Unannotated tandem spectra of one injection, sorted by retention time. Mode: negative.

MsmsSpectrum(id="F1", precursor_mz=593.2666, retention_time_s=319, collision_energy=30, peak_mz=np.array([121.0276, 200.6116, 225.0095, 593.2634]), height=np.array([9, 7, 13, 100]))

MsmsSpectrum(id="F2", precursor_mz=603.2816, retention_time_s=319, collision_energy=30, peak_mz=np.array([161.0237, 603.2807]), height=np.array([100, 58]))

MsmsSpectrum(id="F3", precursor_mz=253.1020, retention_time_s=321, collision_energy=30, peak_mz=np.array([187.8819]), height=np.array([100]))

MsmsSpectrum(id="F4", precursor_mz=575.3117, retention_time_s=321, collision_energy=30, peak_mz=np.array([253.0909, 275.2039, 293.2121]), height=np.array([26, 48, 100]))

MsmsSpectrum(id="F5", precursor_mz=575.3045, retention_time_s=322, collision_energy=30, peak_mz=np.array([253.0904, 275.2054, 293.2131]), height=np.array([29, 40, 100]))

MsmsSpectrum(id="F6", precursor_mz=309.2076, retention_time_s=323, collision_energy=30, peak_mz=np.array([252.7655]), height=np.array([100]))

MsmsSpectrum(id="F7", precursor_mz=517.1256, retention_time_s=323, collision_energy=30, peak_mz=np.array([192.1870]), height=np.array([100]))

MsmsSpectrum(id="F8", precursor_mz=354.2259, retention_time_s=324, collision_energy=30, peak_mz=np.array([240.2355]), height=np.array([100]))

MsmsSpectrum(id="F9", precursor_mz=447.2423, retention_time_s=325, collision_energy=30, peak_mz=np.array([133.0292, 135.0443, 161.0247, 179.0340]), height=np.array([18, 14, 100, 21]))

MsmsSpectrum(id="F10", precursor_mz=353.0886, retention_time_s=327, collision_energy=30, peak_mz=np.array([191.0565]), height=np.array([100]))

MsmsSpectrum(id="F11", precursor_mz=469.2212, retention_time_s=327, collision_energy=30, peak_mz=np.array([469.2231]), height=np.array([100]))

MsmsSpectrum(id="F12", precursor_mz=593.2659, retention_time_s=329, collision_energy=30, peak_mz=np.array([225.0083, 231.7974, 593.2646]), height=np.array([14, 6, 100]))

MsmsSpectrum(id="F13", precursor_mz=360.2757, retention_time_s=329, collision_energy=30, peak_mz=np.array([337.3915]), height=np.array([100]))

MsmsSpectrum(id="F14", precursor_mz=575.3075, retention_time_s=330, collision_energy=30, peak_mz=np.array([293.2117]), height=np.array([100]))

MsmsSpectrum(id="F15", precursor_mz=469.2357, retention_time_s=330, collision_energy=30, peak_mz=np.array([161.0257]), height=np.array([100]))

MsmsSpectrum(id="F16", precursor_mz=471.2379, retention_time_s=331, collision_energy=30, peak_mz=np.array([471.2394]), height=np.array([100]))

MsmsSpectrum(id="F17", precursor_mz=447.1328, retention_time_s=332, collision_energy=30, peak_mz=np.array([133.0304, 134.0367, 135.0436, 161.0243, 179.0351, 285.2081, 429.2292, 447.1353]), height=np.array([6, 9, 14, 100, 19, 22, 9, 46]))

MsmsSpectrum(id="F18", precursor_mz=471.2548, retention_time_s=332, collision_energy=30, peak_mz=np.array([161.0216]), height=np.array([100]))

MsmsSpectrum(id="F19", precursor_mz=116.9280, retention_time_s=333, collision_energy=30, peak_mz=np.array([100.9253]), height=np.array([100]))

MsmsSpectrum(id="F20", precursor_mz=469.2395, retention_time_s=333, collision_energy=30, peak_mz=np.array([469.2193]), height=np.array([100]))

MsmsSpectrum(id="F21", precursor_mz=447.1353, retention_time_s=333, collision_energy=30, peak_mz=np.array([134.0371, 135.0446, 161.0241, 179.0148, 179.0358, 285.2091, 447.1351]), height=np.array([8, 25, 100, 9, 7, 13, 76]))

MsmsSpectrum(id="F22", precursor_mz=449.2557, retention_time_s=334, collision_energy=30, peak_mz=np.array([135.0443, 161.0233, 287.2220, 431.2454, 449.2512]), height=np.array([13, 100, 16, 12, 15]))

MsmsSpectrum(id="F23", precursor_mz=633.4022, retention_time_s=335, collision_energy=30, peak_mz=np.array([633.4012]), height=np.array([100]))

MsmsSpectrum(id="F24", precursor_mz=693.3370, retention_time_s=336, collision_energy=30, peak_mz=np.array([397.1339, 415.1404]), height=np.array([100, 38]))

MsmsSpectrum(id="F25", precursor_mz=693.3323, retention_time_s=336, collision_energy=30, peak_mz=np.array([249.1850, 397.1369]), height=np.array([100, 90]))

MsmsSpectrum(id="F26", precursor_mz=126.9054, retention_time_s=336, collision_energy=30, peak_mz=np.array([126.9046]), height=np.array([100]))

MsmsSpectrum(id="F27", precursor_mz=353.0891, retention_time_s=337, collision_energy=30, peak_mz=np.array([191.0554]), height=np.array([100]))

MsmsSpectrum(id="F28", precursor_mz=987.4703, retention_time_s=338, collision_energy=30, peak_mz=np.array([987.4743]), height=np.array([100]))

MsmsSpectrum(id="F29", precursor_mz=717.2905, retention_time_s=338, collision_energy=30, peak_mz=np.array([555.2585]), height=np.array([100]))

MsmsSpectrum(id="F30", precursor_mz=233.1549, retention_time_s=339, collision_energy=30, peak_mz=np.array([233.1541]), height=np.array([100]))

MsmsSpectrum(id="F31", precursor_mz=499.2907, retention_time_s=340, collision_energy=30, peak_mz=np.array([457.2848]), height=np.array([100]))

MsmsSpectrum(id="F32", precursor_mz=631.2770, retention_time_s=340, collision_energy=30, peak_mz=np.array([587.2895]), height=np.array([100]))

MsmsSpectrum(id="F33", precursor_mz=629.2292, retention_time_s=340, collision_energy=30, peak_mz=np.array([161.0246, 289.1195, 468.1789, 585.2717, 629.2257]), height=np.array([81, 29, 100, 69, 80]))

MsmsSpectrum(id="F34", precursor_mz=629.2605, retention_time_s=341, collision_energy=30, peak_mz=np.array([161.0239, 468.1792, 585.2714]), height=np.array([64, 69, 100]))

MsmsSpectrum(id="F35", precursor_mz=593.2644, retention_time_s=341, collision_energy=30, peak_mz=np.array([593.2643]), height=np.array([100]))

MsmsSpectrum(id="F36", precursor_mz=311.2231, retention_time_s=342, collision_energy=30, peak_mz=np.array([311.1643]), height=np.array([100]))

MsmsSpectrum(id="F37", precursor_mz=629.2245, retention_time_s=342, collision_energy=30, peak_mz=np.array([161.0235, 468.1807, 585.2745, 629.2258]), height=np.array([52, 33, 100, 51]))

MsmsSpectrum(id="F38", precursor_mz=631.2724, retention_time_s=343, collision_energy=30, peak_mz=np.array([161.0242, 419.9767, 587.2854]), height=np.array([57, 8, 100]))

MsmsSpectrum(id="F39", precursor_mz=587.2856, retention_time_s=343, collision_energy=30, peak_mz=np.array([383.4690, 587.2849]), height=np.array([29, 100]))

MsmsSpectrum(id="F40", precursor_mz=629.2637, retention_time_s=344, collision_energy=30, peak_mz=np.array([161.0246, 260.3250, 468.1733, 585.2702]), height=np.array([75, 15, 38, 100]))

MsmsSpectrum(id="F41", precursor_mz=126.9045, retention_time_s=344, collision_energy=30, peak_mz=np.array([126.9051]), height=np.array([100]))

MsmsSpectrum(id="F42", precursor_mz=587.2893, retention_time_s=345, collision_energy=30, peak_mz=np.array([161.0237, 173.0460, 587.2863]), height=np.array([50, 26, 100]))

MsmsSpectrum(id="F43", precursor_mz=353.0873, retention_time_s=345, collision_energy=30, peak_mz=np.array([191.0561]), height=np.array([100]))

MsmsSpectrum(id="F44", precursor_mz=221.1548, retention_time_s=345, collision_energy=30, peak_mz=np.array([221.1525]), height=np.array([100]))

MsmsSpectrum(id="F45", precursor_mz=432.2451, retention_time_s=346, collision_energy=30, peak_mz=np.array([119.0499, 145.0299, 146.0334]), height=np.array([40, 100, 65]))

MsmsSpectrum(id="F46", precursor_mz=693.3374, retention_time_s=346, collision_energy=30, peak_mz=np.array([136.6058, 397.1349, 415.1498]), height=np.array([25, 100, 46]))

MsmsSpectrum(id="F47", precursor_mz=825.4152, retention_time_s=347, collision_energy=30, peak_mz=np.array([783.4106, 825.4117]), height=np.array([69, 100]))

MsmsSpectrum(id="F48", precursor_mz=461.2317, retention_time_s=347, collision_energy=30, peak_mz=np.array([293.2116]), height=np.array([100]))

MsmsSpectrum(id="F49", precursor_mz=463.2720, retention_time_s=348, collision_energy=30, peak_mz=np.array([145.0295]), height=np.array([100]))

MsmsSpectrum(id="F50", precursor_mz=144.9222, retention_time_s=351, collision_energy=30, peak_mz=np.array([100.9330, 116.9285]), height=np.array([100, 55]))

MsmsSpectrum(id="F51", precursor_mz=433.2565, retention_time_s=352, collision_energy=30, peak_mz=np.array([119.0492, 145.0298, 163.0395]), height=np.array([22, 100, 20]))

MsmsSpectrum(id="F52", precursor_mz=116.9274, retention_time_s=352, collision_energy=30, peak_mz=np.array([100.9252]), height=np.array([100]))

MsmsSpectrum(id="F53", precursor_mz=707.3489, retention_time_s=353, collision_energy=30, peak_mz=np.array([397.1361, 415.1511]), height=np.array([100, 87]))

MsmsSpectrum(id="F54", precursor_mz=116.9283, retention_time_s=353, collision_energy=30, peak_mz=np.array([100.9263]), height=np.array([100]))

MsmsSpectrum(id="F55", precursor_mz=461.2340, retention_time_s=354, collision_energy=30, peak_mz=np.array([275.1999]), height=np.array([100]))

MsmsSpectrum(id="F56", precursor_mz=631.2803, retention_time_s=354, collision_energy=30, peak_mz=np.array([161.0245, 179.0365, 587.2880]), height=np.array([88, 24, 100]))

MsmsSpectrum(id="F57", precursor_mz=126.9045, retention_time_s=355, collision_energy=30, peak_mz=np.array([126.9039]), height=np.array([100]))

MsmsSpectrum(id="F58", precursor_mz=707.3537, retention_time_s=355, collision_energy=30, peak_mz=np.array([243.6020, 397.1334, 415.1441]), height=np.array([12, 100, 49]))

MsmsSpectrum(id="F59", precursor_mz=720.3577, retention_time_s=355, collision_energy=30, peak_mz=np.array([252.2002, 397.1348, 398.1360, 416.1556]), height=np.array([40, 79, 100, 63]))

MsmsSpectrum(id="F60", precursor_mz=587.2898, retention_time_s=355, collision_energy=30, peak_mz=np.array([161.0236, 348.0346]), height=np.array([100, 22]))

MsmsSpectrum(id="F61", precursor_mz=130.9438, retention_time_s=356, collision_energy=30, peak_mz=np.array([100.9319]), height=np.array([100]))

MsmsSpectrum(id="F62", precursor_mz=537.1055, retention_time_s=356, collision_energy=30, peak_mz=np.array([201.0153, 375.0718]), height=np.array([18, 100]))

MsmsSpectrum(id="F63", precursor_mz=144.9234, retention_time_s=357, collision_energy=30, peak_mz=np.array([100.9327]), height=np.array([100]))

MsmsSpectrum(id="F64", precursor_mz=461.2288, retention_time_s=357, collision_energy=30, peak_mz=np.array([293.2137]), height=np.array([100]))

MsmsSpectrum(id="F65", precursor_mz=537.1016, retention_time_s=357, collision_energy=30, peak_mz=np.array([375.0712]), height=np.array([100]))

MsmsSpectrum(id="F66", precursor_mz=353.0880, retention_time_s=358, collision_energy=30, peak_mz=np.array([191.0566]), height=np.array([100]))

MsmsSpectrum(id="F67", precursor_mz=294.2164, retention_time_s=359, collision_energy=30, peak_mz=np.array([104.6487]), height=np.array([100]))

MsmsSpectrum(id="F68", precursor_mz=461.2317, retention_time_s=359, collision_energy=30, peak_mz=np.array([293.2125]), height=np.array([100]))

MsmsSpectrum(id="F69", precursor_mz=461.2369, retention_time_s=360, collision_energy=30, peak_mz=np.array([161.0235, 293.2098, 429.2262]), height=np.array([49, 100, 41]))

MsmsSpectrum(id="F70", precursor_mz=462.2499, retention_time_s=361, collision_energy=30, peak_mz=np.array([134.0363, 135.0451]), height=np.array([92, 100]))

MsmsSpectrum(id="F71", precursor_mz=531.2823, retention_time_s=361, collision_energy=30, peak_mz=np.array([249.1871]), height=np.array([100]))

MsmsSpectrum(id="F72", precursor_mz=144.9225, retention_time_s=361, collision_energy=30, peak_mz=np.array([100.9339]), height=np.array([100]))

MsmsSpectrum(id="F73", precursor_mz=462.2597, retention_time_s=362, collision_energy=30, peak_mz=np.array([161.0234, 179.0329, 462.2541]), height=np.array([57, 88, 100]))

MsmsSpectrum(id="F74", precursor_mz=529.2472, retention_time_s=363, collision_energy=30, peak_mz=np.array([461.2259, 461.2571]), height=np.array([8, 100]))

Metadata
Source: Ipomoea batatas
MS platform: Shimadzu LCMS-9030
Strain: Jane
Material: leaves
Method: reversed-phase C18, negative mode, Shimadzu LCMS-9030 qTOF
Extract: 80% methanol
Sample: chromatography: Reversed phase; Shim pack Velox C18 (100 x 2.1 mm, 2.7 um); sample source: leaves Biological Replication
Dataset: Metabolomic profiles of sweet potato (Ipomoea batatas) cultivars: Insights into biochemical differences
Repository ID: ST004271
